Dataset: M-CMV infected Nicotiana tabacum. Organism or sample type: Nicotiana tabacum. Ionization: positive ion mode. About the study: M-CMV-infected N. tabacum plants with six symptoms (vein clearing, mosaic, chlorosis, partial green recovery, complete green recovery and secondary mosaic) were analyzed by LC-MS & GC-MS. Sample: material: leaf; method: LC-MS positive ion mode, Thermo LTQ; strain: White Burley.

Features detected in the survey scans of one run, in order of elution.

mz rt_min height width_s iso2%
954.7 5.47 2.3e4 3 -
333.3 5.47 2.0e4 2 -
872.7 5.47 1.3e4 4 -
934.5 5.48 6.1e4 7 -
299.3 5.48 5.6e4 2 -
628.5 5.48 1.6e4 5 -
667.6 5.48 1.4e4 11 -
344.3 5.48 1.4e4 9 -
994.3 5.48 6.0e4 2 23
576.7 5.48 5.9e4 1 -
321.4 5.48 5.7e4 2 -
322.4 5.48 5.4e4 2 -
992.5 5.48 4.7e4 3 -
936.5 5.48 4.0e4 3 -
880.3 5.48 3.6e4 3 -
233.3 5.48 2.9e4 3 -
951.3 5.48 2.1e4 2 -
215.2 5.48 1.9e4 3 -
406.1 5.48 1.7e4 3 -
975.9 5.48 1.6e4 7 -
407.2 5.48 1.4e4 3 -
931.8 5.49 7.2e4 8 -
318.3 5.49 6.7e4 5 -
993.7 5.49 5.8e4 3 -
991.9 5.49 2.7e4 3 -
319.3 5.49 2.6e4 8 -
918.6 5.49 2.5e4 2 -
987.7 5.49 2.3e4 3 -
231.4 5.49 2.2e4 2 -
615.5 5.49 1.7e4 6 -
401.4 5.49 1.6e4 3 -
616.8 5.49 1.6e4 7 -
868.6 5.49 1.3e4 7 -
302.3 5.50 4.9e4 3 -
647.2 5.50 3.1e4 4 -
956.6 5.50 2.6e4 4 -
846.0 5.50 1.5e4 4 -
417.4 5.50 1.4e4 6 -
905.8 5.51 6.0e4 7 -
957.8 5.51 2.6e4 7 -
849.9 5.51 2.2e4 6 -
645.2 5.51 2.0e4 3 -
867.2 5.51 1.9e4 5 -
775.8 5.51 1.7e4 6 -
900.8 5.51 1.7e4 2 -
844.6 5.51 1.5e4 4 -
685.7 5.51 1.4e4 5 -
651.8 5.51 1.4e4 5 -
828.5 5.51 1.3e4 5 -
866.6 5.51 2.2e4 5 -
980.1 5.51 1.9e4 5 -
767.8 5.51 1.8e4 3 -
640.5 5.51 1.7e4 3 -
816.6 5.51 1.3e4 14 -
393.4 5.51 1.3e4 4 -
384.3 5.52 3.9e4 3 -
646.3 5.52 2.8e4 4 -
555.0 5.52 2.4e4 3 -
679.7 5.52 2.1e4 12 -
286.9 5.52 2.1e4 4 -
707.8 5.52 1.4e4 3 -
552.8 5.52 1.4e4 4 -
958.5 5.53 3.6e4 10 -
445.5 5.53 3.4e4 3 -
439.6 5.53 2.4e4 3 -
317.1 5.53 2.2e4 5 -
652.7 5.53 2.0e4 3 -
960.5 5.53 1.9e4 6 -
955.9 5.53 1.9e4 7 -
978.8 5.53 1.8e4 3 -
745.7 5.53 1.7e4 2 -
479.7 5.53 1.4e4 5 -
954.2 5.53 1.4e4 3 -
738.5 5.53 1.4e4 5 -
681.2 5.54 7.2e4 7 -
317.5 5.54 3.6e4 4 -
837.6 5.54 2.6e4 1 -
326.3 5.54 2.5e4 3 -
723.8 5.54 2.2e4 3 -
296.1 5.54 1.8e4 9 -
723.0 5.54 1.8e4 2 -
718.5 5.54 1.8e4 6 -
375.3 5.54 1.8e4 5 -
283.3 5.54 1.4e4 12 -
370.4 5.54 4.5e4 3 -
160.5 5.54 3.3e4 3 -
861.7 5.54 2.8e4 15 -
847.8 5.54 2.0e4 12 -
917.8 5.54 1.9e4 5 -
678.8 5.54 1.9e4 21 -
973.9 5.54 1.8e4 4 -
662.6 5.54 1.8e4 4 -
327.6 5.54 1.8e4 5 -
599.4 5.54 1.8e4 5 -
955.0 5.54 1.7e4 5 -
841.8 5.54 1.4e4 11 -
972.4 5.54 1.3e4 6 -
706.0 5.55 5.7e4 6 -
852.8 5.55 4.9e4 15 -
585.7 5.55 3.5e4 2 -
982.4 5.55 2.2e4 8 -
328.4 5.55 2.0e4 3 -
876.7 5.55 1.8e4 13 -
422.4 5.55 1.5e4 6 -
458.4 5.55 1.4e4 3 -
604.5 5.56 2.7e4 3 -
785.6 5.56 2.4e4 5 -
376.3 5.56 1.5e4 4 -
288.4 5.56 1.5e4 7 -
228.3 5.56 1.3e4 6 -
626.1 5.56 2.4e4 3 -
352.5 5.56 1.7e4 7 -
959.5 5.57 3.5e4 7 -
677.7 5.57 3.0e4 3 -
672.4 5.57 2.5e4 4 -
963.9 5.58 6.5e4 9 -
685.3 5.58 2.1e4 8 -
989.2 5.58 2.0e4 3 -
977.8 5.58 1.9e4 7 -
915.3 5.58 1.6e4 5 -
325.5 5.59 2.8e4 2 -
320.3 5.59 2.7e4 2 -
210.2 5.59 1.7e4 40 -
973.3 5.59 1.5e4 4 -
689.8 5.59 2.5e4 4 -
817.7 5.59 2.1e4 5 -
663.5 5.59 1.5e4 9 -
833.7 5.59 1.5e4 6 -
922.7 5.59 1.4e4 26 -
758.2 5.60 7.2e4 5 -
911.7 5.60 5.1e4 9 -
760.3 5.60 4.4e4 5 -
894.1 5.60 2.9e4 4 -
917.9 5.60 2.8e4 3 -
843.8 5.60 1.9e4 3 -
716.5 5.60 1.7e4 8 -
909.8 5.61 7.7e4 7 -
886.6 5.61 6.1e4 11 -
878.0 5.61 4.1e4 4 -
337.5 5.61 3.9e4 3 -
914.5 5.61 3.1e4 6 -
891.9 5.61 2.8e4 4 -
883.7 5.61 2.8e4 3 -
122.3 5.61 2.7e4 5 -
315.4 5.61 2.4e4 2 -
975.6 5.61 2.4e4 2 -
925.7 5.61 2.4e4 3 -
926.8 5.61 2.4e4 5 -
836.8 5.61 2.3e4 5 -
984.8 5.61 2.2e4 3 -
712.8 5.61 2.1e4 3 -
670.5 5.61 2.0e4 13 -
864.1 5.61 1.9e4 5 -
899.8 5.61 1.9e4 3 -
690.8 5.61 1.8e4 3 -
802.8 5.61 1.7e4 5 -
727.7 5.61 1.6e4 2 -
644.7 5.61 1.6e4 6 -
970.7 5.61 1.6e4 9 -
824.3 5.61 1.6e4 9 -
795.9 5.61 1.5e4 3 -
512.6 5.61 1.4e4 2 -
912.6 5.62 7.4e4 5 -
369.5 5.62 7.0e4 17 -
703.8 5.62 6.5e4 16 -
707.2 5.62 6.4e4 5 -
853.9 5.62 6.1e4 7 30
900.9 5.62 5.8e4 2 -
647.7 5.62 5.6e4 9 -
902.9 5.62 5.4e4 3 -
664.4 5.62 5.3e4 9 -
680.5 5.62 4.9e4 4 -
628.0 5.62 4.7e4 2 -
852.1 5.62 4.4e4 3 -
309.2 5.62 4.3e4 2 -
849.8 5.62 4.0e4 5 -
648.7 5.62 3.9e4 4 -
799.6 5.62 3.5e4 3 -
928.7 5.62 3.4e4 14 -
883.9 5.62 3.0e4 4 -
287.1 5.62 2.6e4 2 -
646.8 5.62 2.5e4 14 -
927.9 5.62 2.5e4 5 -
832.7 5.62 2.4e4 8 -
866.0 5.62 2.4e4 3 -
755.3 5.62 2.2e4 3 -
835.8 5.62 2.2e4 4 -
952.3 5.62 2.0e4 8 -
828.8 5.62 2.0e4 5 -
919.9 5.62 2.0e4 6 -
856.8 5.62 2.0e4 3 -
686.0 5.62 1.9e4 3 -
998.6 5.62 1.9e4 6 -
778.3 5.62 1.9e4 2 -
792.8 5.62 1.9e4 2 -
981.7 5.62 1.9e4 6 -
371.5 5.62 1.8e4 13 -
892.8 5.62 1.8e4 13 -
839.6 5.62 1.7e4 5 -
947.9 5.62 1.7e4 5 -
826.8 5.62 1.7e4 3 -
983.3 5.62 1.6e4 4 -
722.9 5.62 1.5e4 2 -
987.4 5.62 1.5e4 5 -
517.6 5.62 1.4e4 4 -
845.8 5.62 1.3e4 5 -
874.8 5.63 5.0e4 9 -
880.5 5.63 4.6e4 5 -
380.3 5.63 4.4e4 2 -
351.4 5.63 3.3e4 4 -
424.5 5.63 3.0e4 2 -
937.1 5.63 2.7e4 12 -
872.7 5.63 2.4e4 8 -
863.6 5.63 2.1e4 6 -
938.4 5.63 2.1e4 3 -
385.5 5.63 1.8e4 3 -
429.6 5.63 1.6e4 4 -
994.9 5.63 1.6e4 4 -
669.9 5.63 1.4e4 11 -
987.9 5.63 1.4e4 9 -
867.8 5.63 1.4e4 4 -
719.8 5.63 1.3e4 5 -
292.3 5.63 5.7e4 2 -
368.6 5.63 4.8e4 8 -
372.2 5.63 4.0e4 3 -
336.3 5.63 3.9e4 2 -
496.6 5.63 3.6e4 2 -
663.8 5.63 2.4e4 7 -
687.1 5.63 2.3e4 5 -
776.9 5.63 2.2e4 6 -
377.5 5.63 2.1e4 3 -
297.3 5.63 1.8e4 2 -
865.5 5.63 1.7e4 6 -
335.4 5.64 1.3e4 5 -
346.2 5.65 5.0e4 4 -
827.7 5.65 2.5e4 12 -
924.8 5.65 2.4e4 7 -
731.6 5.65 1.9e4 2 -
726.7 5.65 1.4e4 3 -
671.1 5.65 3.2e4 6 -
350.4 5.65 2.5e4 4 -
613.7 5.65 2.5e4 2 -
449.6 5.65 2.3e4 4 -
355.5 5.65 1.6e4 5 -
394.5 5.65 1.4e4 3 -
272.3 5.66 2.7e4 2 -
427.4 5.66 2.6e4 3 -
978.3 5.66 1.6e4 4 -
291.3 5.66 1.5e4 3 -
679.4 5.67 2.4e4 6 -
347.3 5.67 1.7e4 6 -
645.7 5.67 1.4e4 11 -
981.0 5.68 1.8e4 3 -
980.0 5.68 1.6e4 4 -
852.0 5.68 3.2e4 2 -
927.6 5.68 1.8e4 5 -
919.6 5.68 1.7e4 2 -
650.9 5.68 1.4e4 5 -
792.6 5.69 4.6e4 3 -
680.2 5.69 3.3e4 7 -
413.3 5.69 3.2e4 2 -
870.8 5.69 1.8e4 7 -
271.3 5.70 4.9e4 2 -
688.7 5.71 4.8e4 6 -
300.4 5.71 4.3e4 2 -
906.2 5.71 2.8e4 4 -
987.0 5.71 1.9e4 5 -
322.5 5.71 1.6e4 3 -
381.4 5.71 1.4e4 2 -
867.1 5.71 1.4e4 5 -
951.9 5.72 6.7e4 3 -
711.8 5.72 3.8e4 10 -
860.7 5.72 3.8e4 11 -
601.5 5.72 2.3e4 4 -
835.0 5.72 7.6e4 5 -
704.8 5.72 4.0e4 10 -
311.4 5.72 3.9e4 3 -
695.6 5.72 3.8e4 4 -
829.8 5.72 3.3e4 3 -
825.8 5.72 3.3e4 4 -
810.7 5.72 2.7e4 16 -
948.4 5.72 2.5e4 3 -
946.5 5.72 2.3e4 5 -
708.2 5.72 2.1e4 8 -
989.0 5.72 1.7e4 5 -
832.2 5.73 7.1e4 5 -
289.3 5.73 5.5e4 2 -
305.4 5.73 5.2e4 3 -
295.8 5.73 4.5e4 6 -
894.0 5.73 3.4e4 19 -
803.8 5.73 2.9e4 3 -
927.1 5.73 2.8e4 3 -
824.7 5.73 2.5e4 6 -
828.7 5.73 2.4e4 4 -
776.6 5.73 2.4e4 3 -
122.2 5.73 2.2e4 4 -
820.0 5.73 2.0e4 3 -
935.5 5.73 2.0e4 4 -
981.6 5.73 2.0e4 5 -
898.0 5.73 1.9e4 5 -
863.6 5.73 1.9e4 7 -
871.9 5.73 1.8e4 6 -
599.0 5.73 1.8e4 5 -
992.0 5.73 1.7e4 6 -
765.7 5.73 1.6e4 5 -
317.4 5.73 1.6e4 4 -
653.8 5.73 1.5e4 11 -
972.7 5.73 1.4e4 7 -
745.8 5.73 1.4e4 6 -
858.7 5.73 1.4e4 10 -
371.3 5.73 1.3e4 9 -
910.7 5.74 5.4e4 22 -
697.3 5.74 4.6e4 9 -
669.5 5.74 2.5e4 8 -
975.8 5.74 2.0e4 10 -
766.7 5.74 1.9e4 2 -
332.3 5.74 1.7e4 3 -
896.0 5.74 1.6e4 9 -
567.8 5.74 1.6e4 4 -
945.7 5.74 1.5e4 4 -
941.6 5.74 1.5e4 8 -
902.8 5.75 5.7e4 7 -
707.4 5.75 4.2e4 8 -
668.3 5.75 2.3e4 7 -
976.7 5.75 2.1e4 6 -
890.5 5.75 4.1e4 15 -
907.7 5.75 4.0e4 17 -
812.6 5.75 3.7e4 15 -
930.1 5.75 3.2e4 4 -
928.1 5.75 3.0e4 7 -
448.1 5.75 2.5e4 4 -
785.7 5.75 2.2e4 4 -
671.3 5.75 2.0e4 7 -
919.9 5.75 1.8e4 4 -
949.0 5.75 1.7e4 9 -
916.8 5.75 1.4e4 18 -
282.4 5.76 7.6e4 2 -
909.8 5.76 7.2e4 15 -
886.6 5.76 5.7e4 16 -
936.5 5.76 3.2e4 4 -
836.9 5.76 2.2e4 5 -
891.8 5.76 2.2e4 15 -
778.5 5.76 2.1e4 6 -
960.9 5.76 2.1e4 2 -
926.8 5.76 1.8e4 6 -
997.4 5.76 1.5e4 4 -
919.0 5.76 1.4e4 13 -
722.8 5.76 1.4e4 4 -
999.6 5.77 4.4e4 4 -
331.4 5.77 2.4e4 2 -
898.5 5.77 2.4e4 4 -
899.9 5.77 2.2e4 6 -
882.8 5.77 2.1e4 21 -
963.6 5.77 1.9e4 7 -
866.8 5.77 1.8e4 7 -
296.1 5.77 1.8e4 10 -
798.5 5.77 1.8e4 5 -
982.4 5.77 1.7e4 5 -
983.8 5.77 1.5e4 13 -
954.5 5.77 1.5e4 5 -
896.8 5.77 1.5e4 14 -
568.8 5.77 1.4e4 3 -
347.6 5.77 7.1e4 3 -
998.0 5.77 1.7e4 6 -
421.1 5.77 1.7e4 2 -
995.0 5.77 1.4e4 10 -
904.8 5.78 6.5e4 4 -
915.7 5.78 2.6e4 4 -
192.3 5.78 1.9e4 6 -
814.7 5.78 1.9e4 10 -
799.6 5.78 1.8e4 4 -
695.1 5.78 1.8e4 2 -
118.1 5.78 1.3e4 12 -
887.6 5.79 7.4e4 7 -
913.6 5.79 5.9e4 11 -
796.5 5.79 3.4e4 11 -
831.9 5.79 2.4e4 3 -
861.5 5.79 2.0e4 9 -
400.3 5.79 1.9e4 3 -
956.2 5.80 2.5e4 3 -
749.7 5.80 2.1e4 4 -
973.7 5.80 2.0e4 4 -
374.2 5.80 1.4e4 6 -
640.6 5.80 1.3e4 16 -
878.0 5.81 4.0e4 9 -
374.4 5.81 2.3e4 4 -
228.2 5.81 1.9e4 2 -
916.4 5.81 1.7e4 3 -
972.0 5.81 1.5e4 6 -
340.6 5.81 5.6e4 3 -
957.4 5.81 2.7e4 5 -
892.3 5.81 1.6e4 13 -
960.6 5.81 1.4e4 8 -
778.8 5.82 5.8e4 6 -
895.0 5.82 3.0e4 4 -
978.9 5.82 2.2e4 5 -
977.9 5.82 2.2e4 4 -
592.2 5.82 2.0e4 2 -
597.7 5.82 1.9e4 3 -
524.5 5.82 1.5e4 4 -
